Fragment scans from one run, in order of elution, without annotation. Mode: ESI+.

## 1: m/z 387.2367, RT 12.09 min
370.241 Th / 9.9; 369.244 Th / 17.2; 327.229 Th / 9.8; 199.114 Th / 10.2; 193.086 Th / 12.6; 180.075 Th / 13.6; 179.069 Th / 100.0; 121.104 Th / 12.5; 119.086 Th / 27.0; 109.104 Th / 15.9; 105.069 Th / 18.6; 99.080 Th / 14.1; 95.086 Th / 14.0; 81.070 Th / 24.2

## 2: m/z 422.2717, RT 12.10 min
222.194 Th / 15.7; 221.190 Th / 62.8; 203.181 Th / 22.9; 163.147 Th / 11.7; 147.115 Th / 16.4; 133.103 Th / 14.5; 127.109 Th / 15.0; 119.086 Th / 100.0; 109.100 Th / 14.8; 105.070 Th / 45.3; 99.080 Th / 22.8; 95.088 Th / 14.3; 81.069 Th / 19.8; 69.070 Th / 16.4

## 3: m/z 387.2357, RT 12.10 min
369.245 Th / 22.3; 327.229 Th / 12.8; 217.088 Th / 11.9; 193.086 Th / 12.5; 180.074 Th / 15.6; 179.072 Th / 100.0; 161.062 Th / 10.8; 119.086 Th / 34.7; 109.101 Th / 33.1; 105.069 Th / 21.6; 99.083 Th / 13.9; 95.086 Th / 15.7; 81.070 Th / 31.0; 69.070 Th / 10.7

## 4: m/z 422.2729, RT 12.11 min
221.190 Th / 68.0; 203.180 Th / 37.2; 163.146 Th / 13.4; 147.119 Th / 18.2; 133.101 Th / 15.1; 127.115 Th / 13.3; 119.086 Th / 100.0; 111.115 Th / 16.4; 107.086 Th / 12.6; 105.070 Th / 64.0; 99.080 Th / 31.5; 95.088 Th / 12.6; 81.070 Th / 17.9; 69.070 Th / 17.2

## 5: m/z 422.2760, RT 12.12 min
221.189 Th / 61.4; 203.179 Th / 25.1; 147.114 Th / 10.4; 133.102 Th / 23.8; 127.113 Th / 10.6; 121.101 Th / 11.9; 119.086 Th / 100.0; 109.102 Th / 17.6; 107.086 Th / 12.6; 105.070 Th / 47.5; 99.081 Th / 26.0; 95.086 Th / 14.2; 81.068 Th / 18.0; 69.067 Th / 11.1

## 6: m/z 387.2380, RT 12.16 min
369.245 Th / 21.9; 231.101 Th / 9.2; 217.086 Th / 10.4; 179.071 Th / 100.0; 145.065 Th / 16.7; 133.063 Th / 10.1; 119.086 Th / 39.7; 109.103 Th / 22.0; 107.086 Th / 9.2; 107.051 Th / 12.2; 105.068 Th / 13.5; 99.079 Th / 14.9; 95.086 Th / 17.4; 81.070 Th / 20.3

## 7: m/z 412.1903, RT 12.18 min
315.137 Th / 12.6; 314.140 Th / 64.9; 296.144 Th / 8.8; 292.126 Th / 9.4; 269.134 Th / 24.4; 268.134 Th / 100.0; 267.156 Th / 7.4; 266.158 Th / 10.0; 250.130 Th / 14.8; 145.100 Th / 7.1; 131.056 Th / 7.5; 121.064 Th / 7.5; 83.048 Th / 37.5; 81.069 Th / 10.6

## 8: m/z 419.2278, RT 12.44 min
203.175 Th / 11.5; 182.061 Th / 4.1; 181.047 Th / 7.2; 165.045 Th / 6.2; 164.038 Th / 15.7; 163.039 Th / 100.0; 147.113 Th / 7.8; 147.045 Th / 10.9; 145.030 Th / 5.1

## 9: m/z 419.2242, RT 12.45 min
221.180 Th / 6.6; 203.181 Th / 4.9; 164.045 Th / 10.7; 163.039 Th / 100.0; 147.044 Th / 15.3; 119.082 Th / 6.6

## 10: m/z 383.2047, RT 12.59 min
201.166 Th / 8.5; 187.089 Th / 6.3; 181.049 Th / 9.8; 164.044 Th / 9.4; 163.039 Th / 100.0; 147.117 Th / 20.0; 145.024 Th / 6.0; 133.101 Th / 6.8; 121.106 Th / 6.4; 119.086 Th / 49.8; 107.085 Th / 12.8; 105.070 Th / 16.3; 81.069 Th / 18.9; 77.050 Th / 6.6

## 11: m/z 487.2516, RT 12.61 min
383.224 Th / 10.6; 227.105 Th / 5.9; 203.186 Th / 11.7; 182.052 Th / 5.9; 181.049 Th / 73.9; 164.045 Th / 9.8; 163.038 Th / 100.0; 161.126 Th / 6.4; 147.116 Th / 10.1; 133.105 Th / 4.5; 119.087 Th / 35.0; 107.084 Th / 5.9; 105.067 Th / 20.9; 83.042 Th / 6.2

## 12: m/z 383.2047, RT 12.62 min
181.048 Th / 13.6; 164.040 Th / 12.1; 163.039 Th / 100.0; 147.115 Th / 9.1; 133.101 Th / 8.0; 119.086 Th / 33.8; 109.102 Th / 5.4; 107.084 Th / 8.4; 105.070 Th / 23.8; 81.076 Th / 4.6

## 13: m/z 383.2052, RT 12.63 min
203.179 Th / 5.4; 181.049 Th / 11.6; 164.043 Th / 10.6; 163.040 Th / 100.0; 147.117 Th / 16.9; 133.101 Th / 9.2; 121.100 Th / 7.1; 119.086 Th / 35.7; 109.104 Th / 7.6; 107.085 Th / 4.3; 105.071 Th / 19.5; 95.084 Th / 4.7; 93.070 Th / 4.5; 81.070 Th / 5.0

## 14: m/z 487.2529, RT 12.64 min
203.180 Th / 12.5; 181.050 Th / 49.8; 164.042 Th / 11.4; 163.039 Th / 100.0; 147.121 Th / 6.2; 133.099 Th / 7.0; 119.086 Th / 35.3; 107.085 Th / 7.2; 105.068 Th / 15.8; 81.068 Th / 4.0

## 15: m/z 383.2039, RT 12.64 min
203.179 Th / 5.1; 181.049 Th / 9.9; 164.045 Th / 9.1; 163.040 Th / 100.0; 147.115 Th / 15.0; 133.102 Th / 4.8; 123.046 Th / 6.2; 121.103 Th / 9.2; 119.086 Th / 36.9; 109.100 Th / 4.5; 107.087 Th / 6.1; 105.070 Th / 29.2; 95.085 Th / 7.3; 81.071 Th / 5.9

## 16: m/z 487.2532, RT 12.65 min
383.228 Th / 4.3; 355.239 Th / 4.1; 203.180 Th / 20.6; 182.051 Th / 6.1; 181.050 Th / 69.7; 164.045 Th / 7.5; 163.040 Th / 100.0; 161.126 Th / 4.3; 147.125 Th / 7.9; 133.102 Th / 6.3; 119.085 Th / 39.0; 109.099 Th / 5.0; 107.082 Th / 5.6; 105.070 Th / 14.9

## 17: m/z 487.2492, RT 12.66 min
383.238 Th / 5.6; 203.180 Th / 18.5; 182.056 Th / 7.0; 181.051 Th / 58.7; 175.149 Th / 5.8; 164.044 Th / 13.4; 163.039 Th / 100.0; 147.119 Th / 13.0; 133.104 Th / 5.6; 120.089 Th / 5.3; 119.086 Th / 31.4; 105.071 Th / 13.5; 95.086 Th / 5.9

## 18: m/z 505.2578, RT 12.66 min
383.224 Th / 7.0; 356.221 Th / 8.4; 203.182 Th / 13.7; 182.062 Th / 13.9; 181.049 Th / 73.3; 175.152 Th / 4.8; 164.069 Th / 5.0; 164.038 Th / 11.4; 163.038 Th / 100.0; 147.112 Th / 7.1; 119.088 Th / 31.1; 109.101 Th / 4.9; 105.070 Th / 12.9; 69.078 Th / 5.2

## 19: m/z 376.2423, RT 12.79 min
360.236 Th / 17.9; 358.263 Th / 16.1; 303.187 Th / 27.2; 302.183 Th / 100.0; 294.178 Th / 15.1; 293.192 Th / 42.8; 292.197 Th / 51.4; 275.171 Th / 14.1; 218.133 Th / 14.9; 209.127 Th / 29.2

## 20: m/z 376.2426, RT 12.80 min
358.251 Th / 39.0; 343.227 Th / 17.8; 303.237 Th / 12.6; 303.189 Th / 16.9; 302.186 Th / 100.0; 294.193 Th / 15.0; 293.191 Th / 90.6; 292.254 Th / 25.9; 292.202 Th / 69.7; 275.172 Th / 30.7; 219.110 Th / 11.2; 218.164 Th / 12.7; 210.140 Th / 9.6; 209.135 Th / 56.6

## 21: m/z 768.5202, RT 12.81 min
394.282 Th / 19.4; 393.282 Th / 84.7; 377.259 Th / 32.6; 376.259 Th / 100.0

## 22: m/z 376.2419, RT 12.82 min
359.254 Th / 7.1; 358.250 Th / 14.3; 303.195 Th / 27.8; 302.184 Th / 100.0; 294.190 Th / 14.0; 293.188 Th / 67.8; 292.304 Th / 6.1; 292.204 Th / 72.5; 275.176 Th / 17.5; 218.129 Th / 6.1; 210.133 Th / 7.6; 209.128 Th / 57.8; 208.143 Th / 6.5; 125.069 Th / 7.8

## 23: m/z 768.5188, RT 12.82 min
395.283 Th / 5.4; 394.290 Th / 16.9; 393.286 Th / 66.5; 378.265 Th / 4.3; 377.256 Th / 15.7; 376.258 Th / 100.0

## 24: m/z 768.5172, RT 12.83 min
394.293 Th / 18.0; 393.287 Th / 63.3; 377.263 Th / 24.0; 376.258 Th / 100.0

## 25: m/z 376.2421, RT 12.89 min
358.248 Th / 18.4; 303.190 Th / 19.5; 302.186 Th / 100.0; 294.192 Th / 11.7; 293.189 Th / 65.2; 292.203 Th / 62.8; 275.176 Th / 19.0; 218.133 Th / 6.8; 210.139 Th / 4.6; 209.128 Th / 42.5; 91.863 Th / 5.0

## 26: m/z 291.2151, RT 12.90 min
161.131 Th / 16.9; 147.117 Th / 40.4; 133.103 Th / 7.7; 121.104 Th / 11.5; 120.086 Th / 6.3; 119.085 Th / 100.0; 109.101 Th / 8.2; 107.086 Th / 19.3; 105.070 Th / 57.6; 95.084 Th / 12.1; 93.071 Th / 12.0; 91.055 Th / 12.1; 81.070 Th / 23.2; 69.072 Th / 12.2

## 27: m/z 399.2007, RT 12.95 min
201.167 Th / 15.8; 177.155 Th / 4.0; 164.041 Th / 8.0; 163.039 Th / 100.0; 161.131 Th / 6.6; 147.133 Th / 4.2; 135.042 Th / 4.5; 125.096 Th / 22.4; 119.082 Th / 7.3; 117.035 Th / 6.3; 109.106 Th / 4.5; 107.083 Th / 4.9; 81.068 Th / 4.2

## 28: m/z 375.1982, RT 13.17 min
359.254 Th / 34.1; 346.004 Th / 31.8; 303.204 Th / 35.1; 302.182 Th / 100.0; 293.207 Th / 31.8; 275.181 Th / 29.4; 218.145 Th / 30.8; 210.143 Th / 26.2; 201.122 Th / 69.6; 193.175 Th / 27.6; 164.158 Th / 26.2; 111.043 Th / 29.4; 107.087 Th / 27.6; 95.049 Th / 63.6

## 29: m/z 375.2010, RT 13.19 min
315.193 Th / 34.8; 302.183 Th / 13.9; 293.190 Th / 13.1; 203.137 Th / 10.8; 202.132 Th / 14.6; 201.127 Th / 49.3; 191.151 Th / 11.1; 173.142 Th / 15.6; 113.095 Th / 9.8; 96.051 Th / 15.7; 95.048 Th / 100.0; 83.050 Th / 54.5; 77.037 Th / 12.0; 67.054 Th / 16.9

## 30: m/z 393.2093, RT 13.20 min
377.267 Th / 28.7; 376.261 Th / 100.0; 315.187 Th / 12.6; 297.169 Th / 34.7; 255.151 Th / 16.2; 237.148 Th / 13.7; 219.139 Th / 43.3; 201.134 Th / 33.9; 191.141 Th / 37.1; 175.150 Th / 14.4; 133.102 Th / 22.0; 119.084 Th / 15.7; 95.050 Th / 31.2; 83.047 Th / 13.6

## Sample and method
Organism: Eremophila fallax
MS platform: micrOTOF-Q II
Preparation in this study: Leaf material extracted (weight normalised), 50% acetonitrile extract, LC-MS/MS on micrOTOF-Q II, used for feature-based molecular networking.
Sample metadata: material: leaf extract; setting: eremean; phylogenetic clade: ag
Data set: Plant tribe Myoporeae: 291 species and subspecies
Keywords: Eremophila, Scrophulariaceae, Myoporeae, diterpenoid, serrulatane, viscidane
